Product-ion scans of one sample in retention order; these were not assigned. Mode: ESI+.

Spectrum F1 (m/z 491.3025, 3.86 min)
mz	norm. int.
80.0541	14
89.0593	45
102.0669	25
124.0817	23
133.0846	100
155.0988	28
166.0896	11
177.1124	58
188.1028	8
199.1231	15
221.1420	17
243.1497	8
265.1628	9
489.2310	9

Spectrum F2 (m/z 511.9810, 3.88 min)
mz	norm. int.
80.0538	15
87.0452	13
89.0583	86
124.0810	13
131.0679	13
133.0857	100
155.0981	14
166.0906	27
177.1112	44
188.1047	14
210.1203	9
215.1324	12
243.1583	11
265.1687	10

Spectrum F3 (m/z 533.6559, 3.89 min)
mz	norm. int.
87.0424	34
89.0591	78
90.0670	18
102.0711	23
133.0855	100
144.0784	32
146.0949	19
155.1031	24
166.0948	27
175.0989	21
177.1109	74
199.1277	24
221.1371	27
531.9402	20

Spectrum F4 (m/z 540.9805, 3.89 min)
mz	norm. int.
80.0528	35
89.0583	55
133.0853	100
144.0792	57
151.9362	18
166.0905	23
177.1124	94
210.1126	32
219.1136	31
221.1400	40
254.1416	23
532.3330	19
533.9771	22
540.9750	45

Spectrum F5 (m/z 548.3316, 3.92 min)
mz	norm. int.
80.0537	26
89.0592	100
124.0802	37
133.0854	98
146.0932	13
155.0987	26
177.1111	89
188.1017	14
199.1261	21
221.1391	34
243.1523	14
435.2227	13
441.2652	15
479.2257	13

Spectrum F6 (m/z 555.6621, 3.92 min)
mz	norm. int.
89.0589	89
124.0822	23
133.0839	100
144.0785	50
155.0988	37
166.0942	23
177.1134	59
188.1057	26
199.1232	60
215.1320	29
221.1379	55
232.1304	19
265.1664	14
550.3046	24

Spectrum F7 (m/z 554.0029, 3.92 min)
mz	norm. int.
87.0440	14
89.0605	100
102.0693	12
124.0806	29
133.0854	64
166.0896	16
168.1119	14
177.1148	78
188.1038	18
199.1275	22
210.1176	24
221.1378	46
232.1292	13
243.1507	25

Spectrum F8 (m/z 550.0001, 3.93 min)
mz	norm. int.
80.0533	16
87.0456	9
89.0596	62
102.0675	26
124.0804	17
131.0700	9
133.0856	100
146.0921	21
155.0999	32
168.1106	11
177.1123	66
199.1252	34
210.1152	10
221.1385	24

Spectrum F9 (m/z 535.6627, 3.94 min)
mz	norm. int.
87.0451	15
89.0600	33
133.0849	100
155.0995	52
159.1097	13
163.0545	12
177.1112	39
179.1243	13
195.0903	12
221.1440	18
235.7979	12
375.0327	13
427.0872	14
532.9465	18

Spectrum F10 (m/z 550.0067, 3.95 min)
mz	norm. int.
87.0412	22
89.0580	62
124.0803	34
133.0844	100
146.0938	19
155.0997	34
166.0901	23
168.1068	13
177.1137	43
188.1052	13
221.1371	51
232.1261	13
265.1641	22
397.2409	11

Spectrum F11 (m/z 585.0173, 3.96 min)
mz	norm. int.
87.0422	27
89.0595	100
117.0928	22
133.0842	100
144.0772	23
146.0951	20
155.0984	18
166.0866	32
177.1124	100
188.0992	17
210.1204	29
221.1420	16
254.1429	24
578.0322	16

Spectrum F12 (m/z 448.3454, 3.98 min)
mz	norm. int.
89.0596	22
124.0819	5
133.0816	16
144.0780	5
237.1162	5
240.0284	4
269.1046	4
272.2163	7
379.8202	6
422.9843	6
428.3241	6
429.3278	4
430.3303	100
431.3315	20

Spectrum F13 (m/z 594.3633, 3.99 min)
mz	norm. int.
83.0509	14
87.0444	16
89.0584	94
102.0682	32
124.0801	17
133.0854	100
155.1051	14
168.1068	25
177.1110	97
221.1381	54
243.1534	22
276.1618	14
298.1741	22
317.7227	15

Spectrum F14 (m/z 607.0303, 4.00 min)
mz	norm. int.
89.0589	100
117.0931	18
131.0700	26
133.0848	100
134.0912	21
146.0926	37
177.1108	50
190.1231	24
199.1196	32
221.1388	45
300.1945	24
337.2125	23
538.2795	18
598.6907	26

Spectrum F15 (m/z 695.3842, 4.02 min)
mz	norm. int.
115.0749	7
133.0861	15
353.1912	8
353.9698	8
354.1108	7
356.8802	9
495.3787	13
503.1779	9
511.1724	8
517.0132	7
519.2431	9
688.5397	9
689.0943	8
695.3891	100

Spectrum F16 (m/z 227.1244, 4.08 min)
mz	norm. int.
107.0819	9
126.0543	8
131.1290	10
136.9544	6
137.9686	11
153.9586	8
165.9869	7
168.1827	9
177.1280	7
186.1001	6
200.1203	9
209.0144	10
210.9608	14
227.1247	100

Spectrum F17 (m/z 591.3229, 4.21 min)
mz	norm. int.
89.0600	39
124.0805	28
133.0853	60
146.0907	29
155.1134	16
164.1049	16
177.1101	31
194.0497	18
216.8713	17
265.1677	26
466.2321	41
470.2585	13
474.4636	14
591.3190	100

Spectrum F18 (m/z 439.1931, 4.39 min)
mz	norm. int.
133.0878	8
159.1200	6
252.0531	6
262.0996	5
327.2036	8
354.2319	5
377.1591	6
379.1732	8
395.4690	5
416.8430	5
418.1754	7
437.1944	13
437.2870	5
439.1973	100

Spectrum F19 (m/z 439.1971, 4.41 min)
mz	norm. int.
97.0644	9
159.1095	12
169.1260	13
177.1325	9
212.1325	9
311.2132	10
317.9991	10
319.2107	9
359.2532	10
379.1792	9
380.1944	14
395.1890	11
437.1914	15
439.1929	100

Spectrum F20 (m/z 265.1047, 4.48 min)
mz	norm. int.
115.0540	9
119.0828	6
172.9960	5
202.0180	7
211.0599	10
224.1623	7
238.9924	9
250.2589	11
255.0934	8
265.1055	100

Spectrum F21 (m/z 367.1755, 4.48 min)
mz	norm. int.
81.0688	10
85.0636	12
135.1120	10
139.0400	11
174.9321	9
185.0311	10
187.1492	8
190.9558	11
245.0883	12
247.1229	12
251.9429	11
307.1453	12
340.0929	11
367.1713	100

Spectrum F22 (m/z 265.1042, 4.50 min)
mz	norm. int.
83.0842	10
173.1116	8
179.1109	7
186.0200	6
191.1361	10
208.8647	15
227.0465	6
263.2350	5
265.1023	100

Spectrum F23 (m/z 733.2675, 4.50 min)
mz	norm. int.
114.0604	9
141.0507	10
177.1130	10
189.1734	8
230.9415	8
270.0886	9
385.0998	8
386.0868	10
418.1996	10
471.1636	9
503.0274	10
643.5862	11
729.8834	9
733.2778	100

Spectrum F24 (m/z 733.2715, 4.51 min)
mz	norm. int.
181.0087	11
196.1319	13
215.0304	14
385.0891	13
386.2232	11
395.1328	13
496.2178	11
504.2882	11
570.2886	11
605.4233	10
651.3436	11
674.2014	10
694.3071	11
733.2648	100

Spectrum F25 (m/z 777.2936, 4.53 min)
mz	norm. int.
159.1172	7
208.1205	7
215.0299	9
292.1693	7
360.0141	6
531.2811	6
559.2888	6
613.2565	7
622.0292	6
756.3157	12
767.7947	7
773.3513	10
774.3380	10
777.2994	100

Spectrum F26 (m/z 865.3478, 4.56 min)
mz	norm. int.
87.0458	8
321.2458	9
342.0740	8
385.0957	33
386.0930	11
405.9066	8
421.2162	8
429.1266	9
430.1255	9
448.9466	7
842.4363	7
861.3862	15
862.4056	10
865.3454	100

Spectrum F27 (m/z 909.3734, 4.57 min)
mz	norm. int.
107.0464	7
129.0712	7
156.0761	8
194.0494	11
262.1717	9
430.1120	9
474.1349	11
479.2904	8
669.2340	7
675.4443	10
813.0253	9
885.8097	10
905.4148	11
909.3822	100

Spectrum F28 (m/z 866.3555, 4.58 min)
mz	norm. int.
109.0969	20
193.0443	20
279.1222	20
295.1425	20
392.7423	21
432.8039	22
442.2095	20
570.7664	20
581.2845	20
859.9886	20
862.4155	23
863.5044	27
864.2662	26
866.3575	100

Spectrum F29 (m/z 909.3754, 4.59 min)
mz	norm. int.
193.0553	9
193.1653	9
194.0521	9
231.0008	9
390.8160	9
484.1463	9
507.1939	13
583.8115	9
622.0523	9
700.8860	9
882.4214	9
889.3983	9
905.4357	21
909.3706	100

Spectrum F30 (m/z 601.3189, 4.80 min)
mz	norm. int.
87.0525	8
91.0646	10
131.0682	9
153.0963	9
197.1241	9
305.1701	9
322.0338	8
347.1371	9
359.2390	10
388.7453	9
418.2281	8
580.3457	9
599.2739	26
601.3195	100

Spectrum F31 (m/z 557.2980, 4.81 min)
mz	norm. int.
102.0683	7
103.0744	7
115.0744	12
184.1104	6
192.1217	7
218.9122	6
229.0698	6
231.0732	6
236.1539	7
308.1188	7
375.1747	8
542.3945	8
555.2391	11
557.2922	100

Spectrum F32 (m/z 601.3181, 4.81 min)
mz	norm. int.
115.0550	8
151.0834	8
171.1090	9
199.1247	9
212.1219	10
245.1530	10
273.0705	9
287.1348	9
318.9477	9
497.2011	9
510.9470	8
554.0493	10
599.2754	9
601.3159	100

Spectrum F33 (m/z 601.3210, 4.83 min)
mz	norm. int.
117.0532	9
133.0825	14
143.0846	9
166.0918	8
188.1026	9
189.1242	11
194.8857	8
261.0898	9
381.1390	9
472.2675	9
557.9901	9
599.2564	15
599.3842	9
601.3199	100

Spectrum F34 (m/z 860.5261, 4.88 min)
mz	norm. int.
89.0579	15
133.0853	12
169.1257	9
177.1136	11
180.1010	14
215.1254	100
216.1364	9
303.1860	11
427.0197	10
526.2421	10
612.0705	10
630.7795	13
812.4167	13
860.5383	16

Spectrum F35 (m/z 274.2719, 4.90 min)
mz	norm. int.
84.9519	8
133.1011	6
159.1173	8
193.0684	6
205.2016	8
239.8618	5
274.2744	100

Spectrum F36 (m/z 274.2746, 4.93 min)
mz	norm. int.
106.0872	6
200.0909	9
209.0097	5
224.1223	10
256.2618	15
258.1154	6
270.8126	16
274.2772	100

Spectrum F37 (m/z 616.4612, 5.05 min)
mz	norm. int.
212.9170	49
229.9209	54
243.9427	50
245.9358	100
246.9189	57
247.9330	61
274.9344	48
285.9569	53
287.9486	55
331.9528	48
393.9706	52
539.9950	55
540.0236	53
558.0091	50

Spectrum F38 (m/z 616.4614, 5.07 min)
mz	norm. int.
243.9424	57
245.9361	100
247.9324	68
267.9389	33
269.9332	43
274.9285	32
331.9538	34
351.9606	38
393.9650	64
477.9865	35
540.0048	48
558.0286	33
599.4507	48
616.4694	80

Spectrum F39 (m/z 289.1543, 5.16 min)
mz	norm. int.
132.9600	10
137.1311	6
162.0580	11
172.9548	6
213.1776	7
214.2536	6
215.0718	5
227.2039	13
235.2050	7
239.0123	9
252.1414	6
256.9425	6
287.2670	10
289.1508	100

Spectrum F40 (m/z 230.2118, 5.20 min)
mz	norm. int.
85.0992	7
108.0458	9
160.0542	7
184.2046	12
202.2164	10
203.2210	4
230.2127	100

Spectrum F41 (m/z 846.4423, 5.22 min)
mz	norm. int.
119.0850	48
120.0894	5
135.0800	16
281.1379	10
415.2118	100
416.2142	26
417.2160	5
432.2378	36
433.2400	9
437.1927	22
438.1970	3

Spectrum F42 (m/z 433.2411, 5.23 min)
mz	norm. int.
119.0849	100
120.0888	11
129.0544	5
135.0802	32
147.0661	4
281.1387	12
282.1436	4
415.2107	34
416.2129	9

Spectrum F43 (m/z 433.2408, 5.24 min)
mz	norm. int.
83.0481	3
107.0843	4
111.0411	4
119.0852	100
120.0889	16
129.0543	3
135.0800	46
147.0661	4
281.1374	16
405.1627	3
415.2115	39
416.2177	13
417.2230	4

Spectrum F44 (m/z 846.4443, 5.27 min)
mz	norm. int.
119.0855	47
120.0895	5
135.0793	14
281.1384	9
415.2122	100
416.2148	25
417.2165	5
432.2368	40
433.2410	9
437.1940	27

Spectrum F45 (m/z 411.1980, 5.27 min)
mz	norm. int.
107.0825	5
115.0529	3
119.0852	63
135.0803	9
149.1304	16
168.1494	3
215.1019	3
240.1105	3
243.0815	3
291.1572	8
349.1943	9
351.1785	28
409.2207	31
411.2017	100

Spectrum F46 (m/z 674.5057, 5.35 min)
mz	norm. int.
117.0886	50
175.1362	25
233.1802	21
289.1728	27
332.1624	33
332.2238	21
337.1016	21
357.1532	32
358.1503	28
405.1578	32
496.2615	25
501.0964	24
657.4761	36
674.5099	100

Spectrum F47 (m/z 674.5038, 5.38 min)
mz	norm. int.
117.0887	39
124.0510	23
141.0909	25
233.1768	39
309.2318	27
351.2101	26
359.1460	38
434.2524	25
493.2997	26
544.6683	25
633.2654	26
659.4860	22
672.1310	28
674.5116	100

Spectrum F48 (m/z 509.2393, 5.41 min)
mz	norm. int.
81.0712	12
168.1074	8
184.8204	7
187.1480	6
231.1061	7
245.7406	8
260.0061	9
269.1478	9
277.1115	8
325.2832	7
403.4026	7
449.2204	22
507.2401	8
509.2364	100

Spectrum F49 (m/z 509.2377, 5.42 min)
mz	norm. int.
81.0678	14
133.0955	9
136.0882	9
143.0879	11
209.1197	12
389.2010	12
390.1754	15
422.2125	9
435.0518	9
444.1251	9
449.2190	13
466.1711	12
507.3587	14
509.2406	100

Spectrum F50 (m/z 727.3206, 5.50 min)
mz	norm. int.
117.0723	8
161.0962	8
199.1343	13
225.1576	16
226.1680	10
283.2094	12
285.1812	9
367.0966	9
408.3004	9
596.6603	24
606.2964	16
667.2912	27
725.3414	59
727.3189	100

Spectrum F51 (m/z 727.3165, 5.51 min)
mz	norm. int.
172.1141	7
187.1454	10
243.1754	8
285.1821	12
485.2524	8
547.2827	9
556.4853	9
605.2966	12
667.2868	50
669.3027	11
703.2986	9
721.2969	8
725.3330	45
727.3214	100

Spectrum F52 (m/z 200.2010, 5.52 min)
mz	norm. int.
123.1177	9
158.1564	11
159.1216	8
176.9695	6
200.2022	100

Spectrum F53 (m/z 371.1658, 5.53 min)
mz	norm. int.
107.0175	57
117.0725	39
145.0990	61
207.9519	61
282.1435	55
295.0929	43
307.2372	45
327.6860	31
329.0581	65
333.0705	47
346.2128	100
354.2624	49
357.9986	55
369.1662	37

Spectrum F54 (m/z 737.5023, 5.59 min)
mz	norm. int.
165.0816	2
199.1404	3
417.2167	2
454.1769	2
560.9574	3
619.2704	3
657.2996	3
674.3331	2
679.3145	2
686.0861	2
734.3726	2
735.3578	4
735.4490	2
737.5029	100

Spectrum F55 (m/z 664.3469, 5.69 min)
mz	norm. int.
147.1164	63
155.0119	49
177.1132	83
285.2255	73
287.1963	100
405.2699	58
407.2418	51
487.2647	63
585.3385	52
587.3082	61
588.3182	58
607.2897	81
609.2811	51
662.3706	52

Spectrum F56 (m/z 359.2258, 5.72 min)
mz	norm. int.
95.0832	13
107.0840	9
111.0774	9
123.1161	16
138.1318	8
160.1095	7
163.1510	13
177.1285	9
195.1790	10
245.1604	8
272.9241	8
325.2265	7
357.1974	16
357.2621	100

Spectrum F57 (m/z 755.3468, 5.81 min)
mz	norm. int.
89.0626	9
133.0987	19
145.1029	8
175.1005	8
573.2997	8
615.3589	9
635.2938	14
682.4213	8
693.3398	19
694.3502	9
695.3198	29
741.4514	10
753.3647	58
755.3467	100

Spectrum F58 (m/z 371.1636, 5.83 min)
mz	norm. int.
109.1037	6
120.0847	5
163.1545	5
189.1666	7
229.1927	5
271.1248	7
297.0798	5
313.9320	5
339.0045	6
345.2087	6
346.2087	15
347.2068	6
351.0350	7
371.1632	100

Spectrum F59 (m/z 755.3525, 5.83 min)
mz	norm. int.
173.1347	7
195.1183	7
387.3911	6
453.2584	11
497.8366	6
515.2742	7
633.3235	12
635.3272	15
693.3484	13
694.3469	9
695.3297	18
753.3696	73
753.8197	6
755.3480	100

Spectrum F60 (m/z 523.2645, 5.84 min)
mz	norm. int.
147.1165	32
151.1812	33
161.1288	36
203.1786	100
263.1986	64
346.2105	42
403.2405	75
405.2230	87
406.2377	32
461.2575	30
463.2580	45
465.2402	64
466.2455	32
521.2659	63

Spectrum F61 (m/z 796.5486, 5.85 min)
mz	norm. int.
131.0712	12
133.0876	8
284.9222	5
371.1596	6
435.2533	6
622.9089	5
682.3287	6
713.3303	5
765.8879	6
783.1887	9
791.4293	6
793.3442	5
793.4922	8
796.5485	100

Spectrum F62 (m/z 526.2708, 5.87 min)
mz	norm. int.
133.0984	12
147.1177	15
148.1182	13
203.1785	38
343.2232	18
345.2039	47
403.2365	14
405.2298	39
464.2663	17
465.2462	100
466.2458	21
523.2846	43
524.2899	31
526.2747	76

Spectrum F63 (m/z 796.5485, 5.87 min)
mz	norm. int.
91.0560	6
143.0692	6
145.1022	6
271.1972	6
287.9418	6
434.3077	6
497.1927	6
536.7986	6
599.3065	6
710.8185	7
718.5370	5
793.4449	8
794.0650	6
796.5519	100

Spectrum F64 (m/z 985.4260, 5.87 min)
mz	norm. int.
115.0517	11
210.1030	10
233.1351	12
254.1450	10
371.1623	12
563.2806	11
644.0022	11
803.3936	13
805.3502	9
925.4116	20
978.7537	10
983.3807	14
983.4489	24
985.4247	100

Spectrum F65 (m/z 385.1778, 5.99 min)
mz	norm. int.
116.9866	7
127.1124	6
133.1049	10
171.0168	5
198.2072	7
207.0458	4
231.1695	4
251.1263	6
267.1884	7
283.1345	10
361.2312	4
366.0932	4
383.3727	5
385.1780	100

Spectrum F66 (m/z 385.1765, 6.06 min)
mz	norm. int.
92.0367	4
108.0782	5
121.0598	4
121.1015	4
137.1325	5
166.0471	4
296.0968	4
359.2712	4
360.1890	4
361.0263	3
367.0672	6
377.8684	3
378.3564	4
385.1801	100

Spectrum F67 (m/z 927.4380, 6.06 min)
mz	norm. int.
211.1489	14
259.2159	14
305.2241	13
474.0015	11
625.3578	16
627.3586	14
746.6224	12
805.4072	12
807.3705	14
826.5742	14
865.4226	22
867.4227	35
924.5624	12
925.4406	100

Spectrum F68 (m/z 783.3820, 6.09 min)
mz	norm. int.
169.1191	12
423.2484	19
479.2747	12
483.2666	15
543.2941	21
603.3096	24
661.3576	24
723.3634	49
779.4548	17
779.5091	16
780.3854	18
781.3972	91
781.5099	19
783.3823	100

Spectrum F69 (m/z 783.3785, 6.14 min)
mz	norm. int.
87.0451	9
124.0779	11
166.0882	14
423.2480	13
541.3192	10
601.3281	23
603.3170	11
668.7293	9
721.3827	12
723.3467	10
780.3885	20
781.1737	11
781.3951	66
783.3802	100

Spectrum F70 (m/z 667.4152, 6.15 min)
mz	norm. int.
89.0587	100
124.0819	38
133.0857	71
166.0909	63
177.1094	78
247.2075	63
333.2126	41
375.1906	33
659.7520	45
662.0640	42
664.0513	33
665.4247	82
665.7577	48
667.4093	98

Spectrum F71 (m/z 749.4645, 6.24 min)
mz	norm. int.
87.0422	7
89.0595	26
133.0858	33
177.1117	24
221.1372	12
243.1518	9
247.2046	14
265.1655	10
273.2199	7
291.2324	12
738.4659	11
738.9562	8
746.9729	100
747.4739	91

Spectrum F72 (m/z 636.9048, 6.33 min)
mz	norm. int.
85.0999	19
89.0589	45
121.0643	19
133.0853	38
177.1131	31
221.1398	20
247.2043	29
257.2246	12
291.2325	17
628.3946	18
634.4323	20
634.9262	17
635.3425	13
636.9067	100

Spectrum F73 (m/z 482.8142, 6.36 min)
mz	norm. int.
85.0999	68
89.0588	63
121.0647	41
127.1457	38
133.0847	100
166.0895	26
177.1105	41
210.1168	46
247.2074	33
291.2325	26
411.2255	51
411.7237	25
474.3058	41
480.2658	39

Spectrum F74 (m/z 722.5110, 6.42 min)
mz	norm. int.
89.0596	29
133.0856	30
165.0891	9
177.1128	12
247.2072	20
291.2287	9
485.2812	10
605.3275	10
665.3516	14
666.3483	9
706.4910	9
719.4932	21
720.5071	12
722.5038	100

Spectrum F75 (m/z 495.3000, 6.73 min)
mz	norm. int.
89.0606	6
133.0909	5
135.1179	5
163.1490	3
177.1651	3
315.2301	6
333.2109	4
375.2454	12
433.3032	4
433.3221	4
435.2685	10
436.2799	14
493.3221	9
495.2941	100

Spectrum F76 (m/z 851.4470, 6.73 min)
mz	norm. int.
89.0594	11
99.0796	8
117.0678	12
254.2050	10
309.2652	12
472.3473	8
491.3100	13
553.3427	10
615.9075	8
731.4028	17
791.4145	10
847.5372	12
849.5387	15
851.4399	100

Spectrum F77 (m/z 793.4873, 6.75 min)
mz	norm. int.
87.0448	21
133.0860	11
147.1161	10
149.0975	10
185.1292	12
321.2379	13
490.3408	12
698.9301	11
717.4053	11
789.8497	16
790.5733	11
791.4271	17
791.5474	17
793.4964	100

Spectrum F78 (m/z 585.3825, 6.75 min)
mz	norm. int.
89.0581	12
133.0869	14
165.0822	14
177.1087	14
221.1353	15
356.2227	10
377.2139	10
402.2683	15
462.2983	12
483.7875	15
523.3119	16
582.3351	100
582.8870	28
585.3766	92

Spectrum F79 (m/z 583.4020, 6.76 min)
mz	norm. int.
85.0999	6
89.0596	6
133.0823	7
221.1357	6
401.2715	9
461.2857	17
462.2853	8
463.2991	4
521.3094	25
522.3118	8
558.0085	5
580.3568	8
581.3274	100
583.4032	6

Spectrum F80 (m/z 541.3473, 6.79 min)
mz	norm. int.
89.0579	21
127.1437	5
133.0863	11
134.0923	5
177.1117	13
188.1050	11
221.1383	8
439.2475	5
497.3173	4
530.3589	4
530.8557	9
538.8646	16
539.3729	15
541.3482	100

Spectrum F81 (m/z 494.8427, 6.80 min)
mz	norm. int.
89.0592	100
133.0850	77
155.1001	22
166.0890	24
177.1111	31
210.1162	18
254.1497	19
375.2483	41
395.2293	44
435.2763	39
483.8618	18
486.3292	41
486.8337	29
493.3175	31

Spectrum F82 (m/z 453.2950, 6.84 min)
mz	norm. int.
89.0575	13
102.0666	7
113.1336	3
133.0854	14
144.0789	6
155.1003	7
166.0916	6
177.1119	12
188.1051	8
221.1379	7
351.2004	12
442.3048	9
442.8105	3
453.2955	100

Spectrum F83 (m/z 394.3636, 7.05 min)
mz	norm. int.
85.1031	12
107.0678	12
133.0881	7
134.0909	6
177.1087	14
183.2051	8
190.0771	7
195.1227	59
289.2700	7
333.2999	11
353.2857	11
377.3253	100
378.3265	29
379.3361	10

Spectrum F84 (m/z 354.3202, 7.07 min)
mz	norm. int.
75.0252	44
85.0434	15
95.0177	51
107.0850	16
131.0879	17
147.0879	16
195.0990	17
258.2373	17
271.2356	17
313.2889	24
314.2967	20
331.3059	100
332.3070	42
354.3153	39

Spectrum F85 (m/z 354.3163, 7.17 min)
mz	norm. int.
85.0444	15
95.0880	16
117.0691	8
131.0878	19
211.1797	9
313.2927	20
314.2935	13
331.3024	100
332.3068	32
333.3096	13
337.3327	11
338.3438	99
349.3127	13
354.3198	46

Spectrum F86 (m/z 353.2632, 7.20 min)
mz	norm. int.
77.0038	21
111.0854	11
117.0742	11
145.1089	10
156.1326	9
159.1239	9
201.1675	10
240.2380	9
313.2916	14
314.2874	9
331.3030	100
332.3011	22
338.3394	20
353.2625	14

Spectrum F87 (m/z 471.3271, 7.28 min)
mz	norm. int.
83.0859	3
95.0854	2
117.0919	2
123.1177	2
232.1238	2
252.1247	2
256.9277	2
291.2216	3
329.1772	2
413.3186	2
444.2140	2
468.2947	2
468.8160	2
471.3290	100

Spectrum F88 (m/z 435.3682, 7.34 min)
mz	norm. int.
85.1035	17
89.0588	61
98.9850	100
100.1235	12
116.9978	18
127.1465	11
133.0848	63
239.1491	76
240.1497	15
269.2479	22
285.2791	14
329.3062	27
377.2728	17
435.3636	82

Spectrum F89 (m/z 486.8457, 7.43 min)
mz	norm. int.
89.0597	100
133.0889	87
144.0783	31
177.1095	44
188.1061	77
199.1277	38
221.1473	20
283.2646	41
312.7344	20
333.1862	26
373.2146	29
385.2528	21
478.3348	91
485.3346	32

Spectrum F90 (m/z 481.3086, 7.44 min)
mz	norm. int.
89.0573	10
133.0854	17
156.8938	4
188.0838	4
221.1779	4
232.1256	7
271.2148	4
283.2639	43
284.2679	15
285.1590	5
314.1951	5
365.0690	5
419.2337	5
481.3099	100

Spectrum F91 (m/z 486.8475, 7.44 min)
mz	norm. int.
89.0579	82
124.0808	35
133.0865	84
144.0817	41
177.1123	67
188.1019	42
210.1117	75
267.8625	37
373.2131	82
377.2312	39
384.2259	31
478.3448	100
478.8402	49
485.2855	34

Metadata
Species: Homo sapiens
Instrument: maXis impact HD
Run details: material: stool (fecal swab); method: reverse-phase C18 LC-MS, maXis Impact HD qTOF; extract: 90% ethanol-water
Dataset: American Gut Phase 1 - Metabolomics
